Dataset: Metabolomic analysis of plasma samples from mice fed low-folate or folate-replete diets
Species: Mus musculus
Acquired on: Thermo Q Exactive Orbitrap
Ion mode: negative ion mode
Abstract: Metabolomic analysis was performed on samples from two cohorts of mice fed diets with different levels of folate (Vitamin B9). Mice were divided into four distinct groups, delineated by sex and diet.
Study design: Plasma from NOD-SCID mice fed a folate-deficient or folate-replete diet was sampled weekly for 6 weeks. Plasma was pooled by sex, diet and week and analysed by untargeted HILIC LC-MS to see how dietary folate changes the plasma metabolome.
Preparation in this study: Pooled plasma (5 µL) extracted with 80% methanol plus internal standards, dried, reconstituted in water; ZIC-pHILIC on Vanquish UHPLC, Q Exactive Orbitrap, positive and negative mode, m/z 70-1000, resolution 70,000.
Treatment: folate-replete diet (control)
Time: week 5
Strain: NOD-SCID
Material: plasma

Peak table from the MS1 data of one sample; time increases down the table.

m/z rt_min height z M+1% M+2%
254.250 1.73 1.9e5 - - -
471.349 1.73 1.9e5 - - -
421.333 1.73 1.7e5 - - -
393.302 1.73 1.7e5 - - -
210.163 1.73 1.7e5 - - -
475.381 1.73 1.4e5 - - -
816.581 1.73 1.3e5 - - -
258.192 1.73 1.2e5 - - -
254.214 1.73 1.0e5 - - -
768.558 1.73 8.5e4 - - -
109.041 1.73 8.0e4 - - -
299.133 1.74 2.6e5 - - -
463.344 1.74 2.5e5 1 37 -
419.318 1.74 2.3e5 - - -
237.186 1.74 2.2e5 - - -
205.160 1.74 2.0e5 - - -
448.353 1.74 1.5e5 - - -
788.552 1.74 1.4e5 - - -
415.287 1.74 1.4e5 - - -
499.311 1.74 1.3e5 - - -
70.314 1.74 1.2e5 - - -
519.407 1.74 1.1e5 - - -
722.489 1.74 1.1e5 - - -
782.574 1.74 1.1e5 - - -
329.271 1.74 1.1e5 - - -
474.368 1.74 1.0e5 - - -
390.241 1.74 9.9e4 - - -
293.249 1.74 9.8e4 - - -
467.376 1.74 7.4e4 - - -
209.155 1.76 2.6e5 - - -
279.254 1.76 2.3e5 - - -
282.246 1.76 2.2e5 - - -
275.202 1.76 2.1e5 - - -
417.302 1.76 2.1e5 - - -
94.069 1.76 2.1e5 - - -
817.548 1.76 1.9e5 - - -
297.048 1.76 1.6e5 - - -
93.621 1.76 1.6e5 - - -
279.113 1.76 1.3e5 - - -
232.176 1.76 1.2e5 - - -
283.229 1.76 1.0e5 - - -
340.204 1.76 9.9e4 - - -
417.339 1.76 9.5e4 - - -
106.041 1.76 8.9e4 - - -
265.218 1.78 2.4e5 - - -
239.202 1.78 2.3e5 - - -
281.262 1.78 2.3e5 - - -
377.202 1.78 2.2e5 - - -
832.576 1.78 2.2e5 - - -
265.181 1.78 2.1e5 - - -
767.549 1.78 2.0e5 - - -
277.146 1.78 1.9e5 - - -
188.097 1.78 1.8e5 - - -
469.366 1.78 1.8e5 - - -
264.161 1.78 1.7e5 - - -
446.337 1.78 1.5e5 - - -
241.073 1.78 1.3e5 - - -
620.296 1.78 1.3e5 - - -
196.147 1.78 1.3e5 - - -
465.360 1.78 1.0e5 - - -
483.273 1.78 9.3e4 - - -
231.168 1.80 2.4e5 - - -
223.135 1.80 2.0e5 - - -
484.259 1.80 1.8e5 - - -
253.182 1.80 1.8e5 - - -
598.375 1.80 1.5e5 - - -
236.106 1.80 1.4e5 - - -
211.171 1.80 1.4e5 - - -
599.322 1.80 1.2e5 - - -
459.313 1.80 1.1e5 - - -
501.301 1.80 1.0e5 - - -
602.312 1.82 2.3e5 - - -
461.329 1.82 1.8e5 - - -
700.504 1.82 1.7e5 - - -
638.405 1.82 1.7e5 - - -
209.119 1.82 1.6e5 - - -
479.299 1.82 1.5e5 - - -
365.271 1.82 1.5e5 - - -
515.306 1.82 1.4e5 - - -
508.260 1.82 1.1e5 - - -
193.091 1.84 2.5e5 - - -
251.166 1.84 2.5e5 - - -
608.359 1.84 2.4e5 1 30 -
566.328 1.84 2.0e5 - - -
389.271 1.84 2.0e5 - - -
269.140 1.84 1.8e5 - - -
507.254 1.84 1.4e5 - - -
529.285 1.84 1.3e5 - - -
490.295 1.84 1.2e5 - - -
504.309 1.84 9.1e4 - - -
544.269 1.84 8.9e4 - - -
78.959 1.84 7.4e4 - - -
483.253 1.86 2.1e5 - - -
492.250 1.86 1.1e5 - - -
874.620 1.86 1.1e5 - - -
125.001 1.86 1.1e5 - - -
340.259 1.86 9.0e4 - - -
612.392 1.86 8.9e4 - - -
579.316 1.86 8.8e4 - - -
429.302 1.86 8.5e4 - - -
